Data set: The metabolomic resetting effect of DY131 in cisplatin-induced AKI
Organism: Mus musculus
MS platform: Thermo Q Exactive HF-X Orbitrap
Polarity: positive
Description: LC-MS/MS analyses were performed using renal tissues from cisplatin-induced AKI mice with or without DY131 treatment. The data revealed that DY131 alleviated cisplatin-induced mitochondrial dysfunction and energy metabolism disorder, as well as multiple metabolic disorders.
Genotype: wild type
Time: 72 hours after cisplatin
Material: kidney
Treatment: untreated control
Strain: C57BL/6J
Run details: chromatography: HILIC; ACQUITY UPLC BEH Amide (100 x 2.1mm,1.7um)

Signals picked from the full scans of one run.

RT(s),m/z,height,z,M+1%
606,287.1,8.6e3,-,-
606,304.1,7.8e3,-,-
607,359.1,6.3e4,-,-
607,191.2,5.2e4,-,-
607,212.2,5.1e4,-,-
607,199.2,3.3e4,-,-
607,155.1,2.4e4,-,-
607,197.2,1.9e4,-,-
607,432.2,7.3e3,-,-
608,433.3,7.2e3,-,-
609,134.1,2.2e4,-,-
612,685.2,6.1e3,-,-
613,457.2,8.6e3,-,-
613,338.2,6.0e3,-,-
613,297.2,4.6e3,-,-
614,386.1,2.9e4,-,-
614,302.1,1.1e4,-,-
614,360.1,1.1e4,-,-
614,269.1,9.9e3,-,-
614,433.3,5.9e3,-,-
614,230.9,5.2e3,-,-
615,199.2,3.4e4,-,-
615,157.1,1.5e4,-,-
615,346.1,1.4e4,-,-
616,348.1,6.8e3,-,-
616,75.0,6.2e3,-,-
617,251.2,6.0e3,-,-
617,332.1,4.2e3,-,-
618,140.1,5.5e4,-,-
618,211.2,1.5e4,-,-
618,196.2,1.1e4,-,-
618,304.2,5.0e3,-,-
619,223.1,8.2e3,-,-
619,392.2,4.5e3,-,-
619,298.2,3.9e3,-,-
620,225.2,4.8e4,-,-
620,307.2,6.2e3,-,-
621,233.2,5.9e3,-,-
622,72.1,5.6e3,-,-
622,611.2,4.7e3,-,-
623,250.2,1.0e4,-,-
623,241.2,6.7e3,-,-
624,74.1,2.1e4,-,-
624,304.9,4.2e3,-,-
625,199.2,3.7e4,-,-
625,218.1,4.2e3,-,-
625,277.2,3.5e3,-,-
626,346.9,1.1e4,-,-
626,203.0,5.6e3,-,-
626,75.1,4.1e3,-,-
627,201.1,8.1e3,-,-
627,235.2,5.7e3,-,-
629,173.1,1.7e4,-,-
630,212.2,4.3e4,-,-
631,268.1,6.2e4,1,22
631,291.1,2.1e4,-,-
631,307.0,1.3e4,-,-
631,298.1,1.0e4,-,-
631,898.8,5.4e3,-,-
632,187.1,4.1e4,-,-
632,250.2,9.9e3,-,-
632,402.1,8.7e3,-,-
632,329.2,5.1e3,-,-
633,183.1,9.1e3,-,-
634,792.6,3.0e5,-,-
634,782.6,2.1e5,1,45
634,496.3,1.0e5,-,-
634,524.4,9.5e4,-,-
634,256.3,8.5e4,-,-
634,703.6,2.1e4,-,-
634,173.1,1.9e4,-,-
636,901.8,7.2e3,-,-
637,108.0,3.2e4,-,-
637,251.2,7.6e3,-,-
637,189.1,5.0e3,-,-
637,223.1,4.7e3,-,-
638,247.1,1.7e4,-,-
638,197.2,8.8e3,-,-
639,180.1,1.6e4,-,-
639,198.1,1.0e4,-,-
639,900.8,9.1e3,-,-
639,298.1,7.3e3,-,-
639,241.2,7.0e3,-,-
639,221.1,5.7e3,-,-
639,296.2,5.1e3,-,-
639,365.0,4.4e3,-,-
640,137.0,8.5e4,-,-
640,140.1,7.9e4,-,-
640,236.1,3.2e4,-,-
641,792.6,3.4e5,1,47
641,104.1,2.9e5,-,-
641,758.6,1.5e5,-,-
641,784.6,7.9e4,-,-
641,810.6,6.1e4,1,45
641,225.2,3.3e4,-,-
641,734.6,3.3e4,-,-
641,761.6,2.8e4,-,-
641,182.1,2.1e4,-,-
642,72.1,5.4e3,-,-
643,124.1,4.2e4,-,-
643,876.8,8.3e3,-,-
643,923.7,7.3e3,-,-
643,362.9,5.2e3,-,-
644,208.2,1.7e5,-,-
644,265.1,2.6e4,-,-
644,175.1,8.6e3,-,-
644,244.9,7.1e3,-,-
644,874.8,5.2e3,-,-
645,902.8,2.9e4,1,64
645,182.1,2.3e4,-,-
645,278.1,1.0e4,-,-
645,907.8,8.5e3,1,61
646,806.6,2.1e5,1,50
646,792.6,1.7e5,-,-
646,782.6,8.5e4,-,-
646,758.6,7.4e4,-,-
646,189.1,7.6e3,-,-
646,334.1,5.7e3,-,-
647,140.1,8.8e4,-,-
647,279.2,7.5e3,-,-
648,216.1,5.6e3,-,-
649,161.1,1.1e4,-,-
649,198.1,9.7e3,-,-
650,140.1,1.1e5,-,-
652,194.2,9.6e4,-,-
652,113.1,3.8e4,-,-
652,124.0,4.2e4,-,-
652,265.1,2.2e4,-,-
652,336.1,1.9e4,-,-
653,223.0,5.7e3,-,-
654,330.1,6.3e3,-,-
655,194.2,1.0e5,-,-
655,256.3,4.8e4,-,-
656,208.2,1.7e5,-,-
656,206.1,1.4e4,-,-
656,241.0,9.4e3,-,-
656,198.1,8.6e3,-,-
656,402.1,6.4e3,-,-
658,160.9,2.4e4,-,-
658,136.9,2.1e4,-,-
658,269.1,1.7e4,-,-
658,251.2,6.4e3,-,-
658,686.2,6.4e3,-,-
659,104.1,3.3e5,-,-
659,153.1,6.3e4,-,-
659,108.0,4.8e4,-,-
659,224.2,2.1e4,-,-
659,177.1,1.8e4,-,-
659,904.8,8.6e3,-,-
660,208.2,1.9e5,-,-
660,187.1,5.1e4,-,-
660,304.1,6.1e3,-,-
661,167.1,5.8e4,-,-
661,251.0,1.5e4,-,-
661,184.1,1.2e4,-,-
661,197.1,1.1e4,-,-
661,278.1,7.7e3,-,-
662,236.1,2.9e4,-,-
662,258.1,2.8e4,-,-
662,269.1,2.2e4,-,-
662,79.0,7.5e3,-,-
663,222.1,3.2e4,-,-
663,234.0,8.2e3,-,-
663,203.0,7.4e3,-,-
664,256.3,5.2e4,-,-
664,141.1,4.5e4,-,-
664,224.2,2.1e4,-,-
664,183.1,1.1e4,-,-
664,758.2,7.2e3,-,-
664,365.1,6.8e3,-,-
664,417.2,6.7e3,-,-
664,216.1,6.7e3,-,-
665,208.2,2.0e5,-,-
665,419.3,1.9e4,-,-
665,611.2,1.1e4,-,-
665,432.2,1.1e4,-,-
665,684.2,1.1e4,-,-
665,248.1,9.8e3,-,-
665,284.1,5.4e3,-,-
665,313.1,5.4e3,-,-
666,187.1,5.4e4,-,-
666,268.1,5.1e4,-,-
666,241.1,1.4e4,-,-
666,192.1,8.0e3,-,-
666,223.1,7.6e3,-,-
666,452.3,5.8e3,-,-
667,137.0,3.1e5,-,-
667,215.0,3.4e4,-,-
667,336.1,7.7e3,-,-
667,334.1,6.7e3,-,-
667,240.1,6.1e3,-,-
668,226.2,1.5e5,-,-
668,182.1,3.8e4,-,-
668,265.1,1.5e4,-,-
668,81.0,1.2e4,-,-
668,260.2,7.8e3,-,-
669,289.3,3.9e4,-,-
669,810.6,7.5e3,-,-
670,224.2,2.1e4,-,-
670,206.1,1.3e4,-,-
